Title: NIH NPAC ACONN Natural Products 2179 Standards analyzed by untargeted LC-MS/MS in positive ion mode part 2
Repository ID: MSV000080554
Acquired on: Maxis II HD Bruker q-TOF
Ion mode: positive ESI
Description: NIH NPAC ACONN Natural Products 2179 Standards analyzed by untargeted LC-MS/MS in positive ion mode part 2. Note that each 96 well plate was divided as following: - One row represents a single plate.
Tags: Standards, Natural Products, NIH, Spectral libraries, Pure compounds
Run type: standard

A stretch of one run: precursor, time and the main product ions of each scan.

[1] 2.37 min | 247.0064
229.0484|30,
204.9404|98,
189.9178|141,
188.9980|30,
187.0019|999,
186.9288|724,
173.0634|40,
171.9731|81,
171.9053|318,
171.0463|32,
168.9911|273,
168.9168|335,
161.0180|44,
159.0487|66,
159.0077|986,
153.8947|427,
145.0650|108,
143.9837|402,
143.0121|799,
142.9859|41,
140.9955|195,
131.0493|52,
130.1557|46,
129.0676|32,
128.0630|26,
126.9242|103,
126.0044|47,
125.9741|84,
125.0021|387,
122.0175|26,
115.0552|66,
108.9144|99,
99.0034|26,
97.0053|59,
90.9001|203,
78.9992|35

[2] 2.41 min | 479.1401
270.1034|23,
265.0685|26,
251.0653|28,
248.0648|106,
247.0614|999,
229.0499|43,
223.1011|34,
219.0627|34,
219.0263|25,
217.0492|51,
204.0728|56,
203.0697|329,
202.0550|28,
201.0545|64,
190.0582|52,
189.0551|290,
181.0476|20,
174.0646|31,
173.0603|410,
171.0453|39,
161.0593|23,
159.0439|54,
157.0726|27,
156.8630|23,
146.0702|52,
145.0657|426,
131.0487|44,
129.0749|28,
117.0713|30,
79.0205|437

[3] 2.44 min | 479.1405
479.1384|59,
389.1329|67,
383.1752|122,
357.2127|66,
313.1386|57,
299.0981|118,
294.0592|60,
275.1398|70,
265.0760|116,
263.0808|61,
263.0463|57,
251.0184|58,
247.0610|999,
245.0661|66,
239.0742|118,
213.0411|69,
212.1108|63,
204.0783|73,
203.0697|291,
201.0549|202,
191.0732|87,
189.0544|535,
173.1336|61,
173.0603|515,
161.0635|200,
160.0504|76,
159.0434|79,
154.0615|57,
153.0676|85,
151.0372|88,
147.0778|60,
145.0655|535,
137.0636|72,
122.0363|57,
117.0696|70,
79.0206|345

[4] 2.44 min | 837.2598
808.0002|65,
533.1285|38,
429.0941|39,
421.1390|74,
412.0577|47,
383.1618|47,
361.1586|47,
361.1133|42,
357.0957|65,
357.0439|41,
351.1758|40,
349.0807|42,
346.1253|39,
341.1573|77,
323.1604|38,
300.0768|50,
287.1044|149,
284.1101|47,
281.0430|58,
269.0852|52,
265.0696|210,
247.1137|39,
247.0618|999,
244.1906|42,
219.0342|62,
204.0427|56,
203.0700|193,
197.0259|41,
189.0566|84,
181.1250|39,
175.0430|43,
173.0580|164,
171.0404|38,
153.0180|40,
145.0640|182,
107.0851|59

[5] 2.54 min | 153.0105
150.9657|164,
141.9876|104,
141.9331|75,
141.0158|371,
140.9794|227,
139.9526|78,
138.9971|289,
132.9581|145,
132.0164|99,
125.9935|81,
123.0113|219,
122.9709|137,
120.9896|80,
118.0195|442,
115.0176|41,
114.0089|133,
110.0120|107,
109.0084|298,
106.9976|49,
104.9927|214,
101.0147|702,
100.9427|100,
97.0096|999,
96.9543|63,
95.0412|115,
90.9790|95,
90.9039|84,
88.9635|84,
87.9056|65,
85.9394|93,
82.0060|113,
79.0167|87,
78.9975|509,
74.9314|154,
72.9365|322,
70.9411|157

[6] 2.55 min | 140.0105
132.0029|111,
127.9671|81,
124.9978|95,
124.9648|429,
119.0147|69,
110.0125|127,
109.9615|80,
108.9966|72,
106.9480|106,
104.9624|119,
101.9922|88,
101.0047|110,
99.0018|708,
97.0068|999,
95.0836|54,
92.9923|112,
92.0220|138,
88.9841|99,
87.9539|39,
80.9906|593,
79.0496|100,
78.9962|152,
78.9844|110,
76.9648|115,
71.0442|186

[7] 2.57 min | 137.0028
127.0072|29,
125.0105|59,
120.9610|79,
116.9958|21,
116.0073|178,
109.0066|39,
108.0093|44,
107.9911|25,
106.0116|42,
105.0049|49,
104.0159|427,
102.9554|48,
101.9978|32,
99.0157|43,
97.0061|61,
95.9995|975,
95.0091|999,
90.9643|27,
90.0125|26,
89.0792|20,
87.9965|40,
87.0657|52,
86.9913|792,
86.9658|26,
86.0035|105,
78.9965|27,
78.9824|41,
77.9867|229,
76.9574|39,
74.0128|31

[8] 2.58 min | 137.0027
125.0118|26,
116.0050|122,
108.0075|35,
105.0176|32,
104.0148|384,
102.9528|21,
99.0047|35,
97.9308|22,
97.0021|98,
95.9999|590,
95.0096|999,
94.9016|27,
87.9920|36,
86.9921|765,
86.0033|420,
78.9783|46,
77.9871|193,
76.9960|76,
73.9920|20

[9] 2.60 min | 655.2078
518.0320|58,
409.2853|55,
409.1120|128,
398.1133|44,
397.1286|421,
379.8781|45,
355.9848|55,
353.1210|48,
339.1156|76,
314.1048|68,
313.0932|145,
299.0824|42,
283.0922|83,
282.0918|101,
281.1077|54,
261.1065|45,
248.0677|125,
247.0604|999,
241.0073|43,
204.0709|96,
204.0499|41,
203.0713|954,
199.1165|46,
196.0937|46,
189.0624|68,
182.0317|44,
179.0821|41,
174.0636|43,
173.0606|764,
159.0286|43,
145.0663|395,
138.0551|40,
136.0473|49,
131.0493|70,
117.0705|49,
79.0196|212

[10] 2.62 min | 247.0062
213.1716|20,
204.9408|27,
204.9215|27,
189.9164|179,
187.0033|536,
186.9275|670,
171.9050|544,
168.9914|190,
168.9182|258,
161.0678|30,
159.0067|999,
157.0114|40,
153.8953|232,
144.9910|26,
143.9844|174,
143.0135|399,
140.9960|170,
127.9899|54,
126.9247|52,
125.9726|117,
125.0018|140,
120.9237|32,
117.0705|23,
108.9853|23,
108.9150|100,
107.0528|27,
97.0094|82,
90.9019|115

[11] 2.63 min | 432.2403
432.2364|181,
372.2116|194,
355.1718|112,
354.0923|73,
301.0309|72,
295.0927|112,
232.8474|67,
232.0975|104,
227.0592|99,
214.0757|72,
201.1319|71,
183.1195|158,
181.1016|72,
173.1338|90,
173.0757|81,
168.0945|216,
167.0842|125,
157.0999|170,
155.0870|152,
155.0233|98,
153.0713|133,
150.0212|80,
146.0994|67,
144.1036|999,
143.0884|158,
142.1558|82,
136.9728|74,
134.9810|101,
131.0841|101,
129.0774|84,
128.0623|135,
117.9649|99,
110.0737|134,
105.0712|74,
84.9525|70,
72.0785|67

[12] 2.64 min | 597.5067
565.9714|125,
545.9572|56,
543.9592|77,
538.0078|58,
537.5040|233,
529.4822|60,
529.2667|41,
528.9978|236,
528.4972|999,
524.3158|36,
519.4962|243,
507.4978|66,
498.4909|127,
472.4479|46,
443.5021|45,
442.4884|74,
433.9422|43,
374.0777|35,
371.9795|45,
350.0618|40,
271.9294|41,
250.9159|71,
247.9350|120,
220.8635|41,
214.9902|43,
191.0031|42,
172.9939|119,
168.9826|41,
165.0689|50,
157.1013|36,
154.9852|173,
152.9463|49,
150.0338|36,
136.9721|153,
117.0694|77,
95.0127|80
